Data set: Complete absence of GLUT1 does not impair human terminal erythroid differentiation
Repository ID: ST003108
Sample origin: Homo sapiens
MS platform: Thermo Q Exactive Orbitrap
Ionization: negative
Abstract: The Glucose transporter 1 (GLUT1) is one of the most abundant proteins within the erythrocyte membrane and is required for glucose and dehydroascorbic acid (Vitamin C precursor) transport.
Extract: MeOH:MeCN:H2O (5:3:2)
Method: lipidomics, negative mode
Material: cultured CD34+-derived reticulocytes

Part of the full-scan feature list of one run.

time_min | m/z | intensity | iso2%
1.74 | 182.0927 | 1.4e4 | -
1.74 | 201.1490 | 1.3e4 | -
1.74 | 276.1686 | 1.7e4 | -
1.75 | 277.1451 | 2.9e4 | -
1.75 | 755.0721 | 2.7e4 | -
1.75 | 661.2768 | 2.7e4 | -
1.76 | 758.0467 | 4.8e4 | -
1.76 | 855.0343 | 4.1e4 | -
1.76 | 826.5444 | 3.8e4 | -
1.76 | 267.1966 | 3.5e4 | -
1.76 | 635.1409 | 2.8e4 | -
1.76 | 409.2232 | 2.6e4 | -
1.76 | 309.1456 | 2.1e4 | -
1.76 | 248.1736 | 1.1e4 | -
1.76 | 815.1793 | 1.1e4 | -
1.76 | 137.0344 | 9.9e3 | -
1.76 | 719.3442 | 9.4e4 | 11
1.76 | 506.9893 | 3.4e4 | -
1.76 | 392.9768 | 3.2e4 | -
1.76 | 534.9844 | 3.1e4 | -
1.76 | 442.9935 | 3.0e4 | -
1.76 | 323.1866 | 2.1e4 | -
1.76 | 594.3414 | 1.7e4 | -
1.76 | 926.0115 | 1.3e4 | -
1.76 | 722.3190 | 1.3e4 | -
1.76 | 181.0862 | 1.1e4 | -
1.76 | 255.2188 | 9.2e3 | -
1.77 | 194.0816 | 1.5e5 | -
1.77 | 261.1499 | 6.0e4 | -
1.77 | 225.1492 | 2.3e4 | -
1.77 | 659.3228 | 2.2e4 | -
1.77 | 182.1179 | 1.1e4 | -
1.77 | 171.0766 | 1.0e4 | -
1.77 | 231.1430 | 9.4e3 | -
1.78 | 237.9781 | 1.4e4 | -
1.78 | 235.9637 | 1.2e4 | -
1.79 | 343.2279 | 4.3e4 | -
1.79 | 219.1750 | 1.3e4 | -
1.79 | 143.0338 | 9.4e3 | -
1.79 | 243.1347 | 8.6e3 | -
1.79 | 283.1552 | 2.1e4 | -
1.79 | 399.2752 | 1.4e4 | -
1.80 | 309.1532 | 5.5e4 | -
1.80 | 315.2540 | 4.3e4 | -
1.80 | 365.2330 | 2.0e4 | -
1.81 | 313.2386 | 7.7e4 | -
1.81 | 407.2440 | 5.4e4 | -
1.81 | 685.2765 | 2.8e4 | -
1.81 | 307.1589 | 2.7e4 | -
1.81 | 470.3236 | 2.0e4 | -
1.81 | 227.1399 | 8.1e3 | -
1.81 | 374.2101 | 2.0e4 | -
1.81 | 348.2757 | 2.0e4 | -
1.81 | 461.3119 | 1.1e4 | -
1.82 | 465.2857 | 3.2e4 | -
1.82 | 208.0974 | 1.1e4 | -
1.82 | 339.2542 | 1.0e4 | -
1.82 | 238.9752 | 9.7e3 | -
1.83 | 467.3492 | 5.5e4 | -
1.83 | 243.1964 | 4.5e4 | -
1.83 | 361.2386 | 1.9e4 | -
1.83 | 775.3708 | 1.8e4 | -
1.83 | 1158.1699 | 1.1e4 | -
1.83 | 241.1556 | 1.1e4 | -
1.84 | 350.1256 | 4.4e4 | -
1.84 | 483.2753 | 4.2e4 | -
1.84 | 299.0265 | 2.0e4 | -
1.84 | 227.9895 | 1.1e4 | -
1.84 | 969.1896 | 8.9e3 | -
1.84 | 489.2497 | 6.9e4 | -
1.84 | 197.1541 | 6.1e4 | -
1.84 | 437.2546 | 4.2e4 | -
1.84 | 617.7773 | 2.5e4 | -
1.84 | 347.1510 | 1.9e4 | -
1.84 | 249.1859 | 1.5e4 | -
1.84 | 237.9730 | 1.4e4 | -
1.84 | 181.0863 | 1.1e4 | -
1.84 | 250.1196 | 1.0e4 | -
1.84 | 216.9917 | 1.0e4 | -
1.85 | 598.4441 | 4.9e4 | -
1.85 | 525.6653 | 3.9e4 | -
1.85 | 285.2072 | 2.7e4 | -
1.85 | 251.1651 | 1.0e4 | -
1.85 | 166.0395 | 1.0e4 | -
1.86 | 377.2335 | 1.2e5 | -
1.86 | 1345.3894 | 1.9e4 | -
1.86 | 346.0560 | 9.0e3 | -
1.86 | 242.1396 | 7.8e3 | -
1.87 | 350.2103 | 1.2e5 | -
1.87 | 315.1967 | 1.1e5 | -
1.87 | 355.2492 | 1.6e4 | -
1.87 | 428.8736 | 1.5e4 | -
1.87 | 922.5661 | 1.4e4 | -
1.87 | 567.2602 | 1.3e4 | -
1.87 | 430.8708 | 1.2e4 | -
1.87 | 273.1350 | 1.1e4 | -
1.87 | 246.8951 | 1.1e4 | -
1.87 | 433.2177 | 9.8e3 | -
1.87 | 595.1208 | 9.8e3 | -
1.88 | 379.1563 | 4.4e4 | -
